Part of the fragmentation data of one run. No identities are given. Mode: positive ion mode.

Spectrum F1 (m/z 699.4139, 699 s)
215.135|5%,223.073|11%,269.079|7%,335.072|6%,373.179|10%,451.218|6%
511.263|5%,521.263|5%,615.446|6%,696.274|6%,697.260|9%,699.414|100%

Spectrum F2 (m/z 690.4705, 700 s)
157.120|15%,175.134|2%,176.064|1%,177.120|5%,206.139|3%,215.162|5%
263.006|1%,264.180|1%,274.105|1%,321.237|1%,331.218|1%,331.250|2%
371.241|2%,429.286|4%,545.380|2%,546.373|2%,603.410|2%,621.372|1%
623.427|1%,632.312|2%,687.434|2%,688.429|1%,690.474|100%

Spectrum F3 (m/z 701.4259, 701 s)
176.065|6%,239.090|5%,451.276|5%,602.299|5%,644.939|5%,699.414|42%
701.432|100%

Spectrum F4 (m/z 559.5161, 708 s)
164.993|10%,283.103|6%,283.268|6%,295.144|8%,301.181|8%,306.038|5%
412.175|6%,557.438|48%,559.519|100%

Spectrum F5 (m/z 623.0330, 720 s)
125.989|9%,168.004|9%,172.983|7%,228.973|9%,229.163|7%,246.980|8%
255.133|7%,287.955|10%,309.946|8%,331.949|14%,333.948|12%,351.965|11%
352.948|7%,393.968|19%,413.972|20%,415.968|19%,416.960|11%,455.991|15%
475.995|24%,477.993|62%,478.989|9%,537.998|7%,540.002|92%,541.010|7%
558.010|32%,602.032|8%,620.350|7%,621.422|7%,623.033|100%

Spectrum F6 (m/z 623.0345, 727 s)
109.105|8%,119.083|8%,125.996|9%,157.083|7%,167.102|10%,177.087|7%
249.983|7%,268.980|11%,288.993|7%,289.947|10%,329.961|8%,331.959|12%
332.937|7%,351.960|12%,352.940|11%,353.955|9%,393.977|26%,403.151|6%
413.977|22%,416.974|7%,455.986|9%,457.980|7%,459.818|6%,475.989|20%
477.989|19%,539.922|8%,540.001|57%,540.998|16%,544.307|7%,558.012|29%
559.022|11%,603.288|7%,621.011|7%,621.413|9%,623.034|100%

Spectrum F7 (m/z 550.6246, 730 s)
136.007|7%,162.054|6%,172.162|6%,176.065|14%,277.068|6%,310.132|5%
550.625|100%

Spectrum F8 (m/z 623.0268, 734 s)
174.015|8%,176.031|7%,176.067|12%,192.011|9%,206.969|10%,217.108|7%
245.936|10%,248.977|9%,289.951|16%,290.928|12%,311.952|10%,313.316|8%
329.956|12%,330.024|7%,331.952|22%,338.178|7%,351.959|17%,373.974|16%
393.966|7%,413.973|13%,415.981|15%,449.301|8%,455.994|19%,456.997|10%
457.979|9%,469.309|8%,475.992|19%,477.999|39%,478.984|9%,495.272|11%
540.009|100%,540.999|8%,558.018|43%,559.008|8%,621.385|7%,623.032|76%

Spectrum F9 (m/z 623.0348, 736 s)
125.989|12%,168.003|16%,176.062|7%,185.963|8%,245.934|8%,246.989|9%
288.951|8%,291.931|7%,331.952|19%,338.217|7%,349.959|8%,351.955|16%
393.968|9%,413.974|13%,455.993|16%,457.989|11%,475.995|18%,477.988|27%
503.188|7%,518.005|7%,540.006|100%,541.012|19%,552.322|8%,558.014|12%
581.352|8%,621.407|11%,623.030|50%

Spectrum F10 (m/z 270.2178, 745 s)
98.061|4%,112.077|4%,121.074|3%,123.044|4%,124.084|4%,126.092|12%
127.097|4%,131.001|3%,140.102|7%,167.116|28%,168.105|32%,169.086|15%
182.081|4%,199.119|4%,207.148|26%,211.144|4%,224.132|14%,225.161|100%
226.141|44%,227.150|6%,230.143|6%,254.246|7%,270.219|7%

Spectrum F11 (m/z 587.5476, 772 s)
132.988|7%,246.115|3%,282.277|4%,310.312|4%,311.127|3%,412.144|3%
437.211|3%,585.529|4%,587.548|100%

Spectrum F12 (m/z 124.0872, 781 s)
107.057|22%,122.097|5%,124.087|100%

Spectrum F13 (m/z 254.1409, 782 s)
104.050|6%,107.060|29%,108.069|11%,147.078|6%,148.086|20%,149.064|6%
155.077|6%,165.105|6%,167.086|6%,169.102|7%,172.089|16%,173.082|8%
182.081|6%,197.096|6%,200.089|6%,210.111|21%,212.100|6%,212.126|19%
213.116|15%,214.126|5%,237.111|7%,240.105|8%,254.138|100%

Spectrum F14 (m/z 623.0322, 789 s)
125.991|5%,269.937|4%,287.950|4%,289.943|7%,290.929|4%,291.938|5%
329.962|4%,331.954|15%,333.950|4%,351.961|9%,353.955|6%,373.965|5%
391.972|4%,393.970|25%,395.965|4%,413.978|15%,415.973|15%,455.989|18%
457.984|8%,475.993|22%,477.990|39%,540.006|100%,541.009|14%,558.017|33%
559.018|5%,623.031|99%

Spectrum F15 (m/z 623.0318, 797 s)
125.991|3%,269.937|4%,287.949|4%,289.944|6%,290.926|4%,291.937|4%
331.953|12%,333.948|4%,351.959|8%,353.955|5%,393.970|22%,411.985|3%
413.976|14%,415.972|17%,455.988|20%,457.984|6%,475.993|22%,477.989|39%
478.992|3%,540.006|100%,541.009|11%,558.017|34%,623.032|87%

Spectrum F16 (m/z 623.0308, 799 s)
269.933|5%,287.948|5%,289.942|7%,290.928|3%,329.957|4%,331.953|11%
333.950|5%,349.965|4%,351.960|9%,353.955|5%,373.963|5%,391.973|4%
393.970|22%,395.965|4%,413.977|15%,415.972|14%,455.987|17%,457.983|6%
475.994|21%,477.989|37%,478.985|5%,540.006|100%,541.010|12%,558.016|31%
623.033|94%

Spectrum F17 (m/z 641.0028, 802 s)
129.103|23%,138.053|28%,154.157|23%,160.096|25%,169.096|25%,171.168|24%
212.106|26%,332.026|23%,361.079|23%,458.984|26%,479.361|23%,512.767|24%
521.913|29%,529.733|27%,536.810|26%,539.995|25%,597.772|23%,602.023|100%
622.027|94%,623.017|29%,625.014|24%

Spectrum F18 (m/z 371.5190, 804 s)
121.038|67%,124.088|95%,145.025|73%,181.011|76%,183.007|58%,220.098|55%
221.032|66%,247.931|59%,249.977|62%,265.918|68%,285.016|64%,287.984|67%
288.979|59%,300.987|61%,308.997|100%,309.996|96%,313.949|88%,318.992|64%
320.990|89%,330.144|60%

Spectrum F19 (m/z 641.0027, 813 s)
98.061|9%,186.123|10%,262.908|11%,267.118|9%,293.116|9%,309.948|11%
355.903|14%,380.984|9%,470.297|10%,483.489|11%,539.009|9%,571.112|13%
582.006|11%,602.022|100%,603.030|21%,622.014|11%,641.009|10%

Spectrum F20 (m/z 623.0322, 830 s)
125.992|4%,289.944|6%,290.927|4%,291.941|5%,329.958|5%,331.954|13%
333.949|4%,351.961|8%,353.956|5%,373.963|4%,391.975|4%,393.970|22%
395.966|5%,411.980|4%,413.978|13%,415.973|16%,455.988|20%,457.981|6%
475.992|24%,477.989|40%,478.987|5%,540.006|100%,541.007|13%,558.016|34%
559.016|4%,623.032|98%

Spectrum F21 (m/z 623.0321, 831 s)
125.992|4%,269.938|4%,287.949|4%,289.945|6%,290.931|4%,311.947|4%
331.954|11%,333.950|4%,351.961|8%,353.956|5%,373.964|5%,393.971|25%
395.967|4%,413.978|15%,415.972|14%,455.989|20%,457.982|6%,475.995|23%
477.990|38%,478.987|5%,540.006|100%,541.008|11%,558.017|32%,559.020|4%
623.032|91%

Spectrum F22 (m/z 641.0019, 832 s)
198.098|13%,349.957|9%,378.007|9%,390.652|9%,401.856|8%,411.997|8%
432.093|8%,437.000|12%,534.115|8%,602.019|100%,603.026|16%,604.034|11%
622.031|11%

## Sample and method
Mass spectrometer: maXis
Preparation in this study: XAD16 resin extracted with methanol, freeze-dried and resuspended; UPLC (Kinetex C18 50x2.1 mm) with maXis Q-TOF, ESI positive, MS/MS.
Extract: methanol-water (4:1)
Run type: medium control
Method: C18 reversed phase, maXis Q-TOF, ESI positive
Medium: BHI with XAD16
Title: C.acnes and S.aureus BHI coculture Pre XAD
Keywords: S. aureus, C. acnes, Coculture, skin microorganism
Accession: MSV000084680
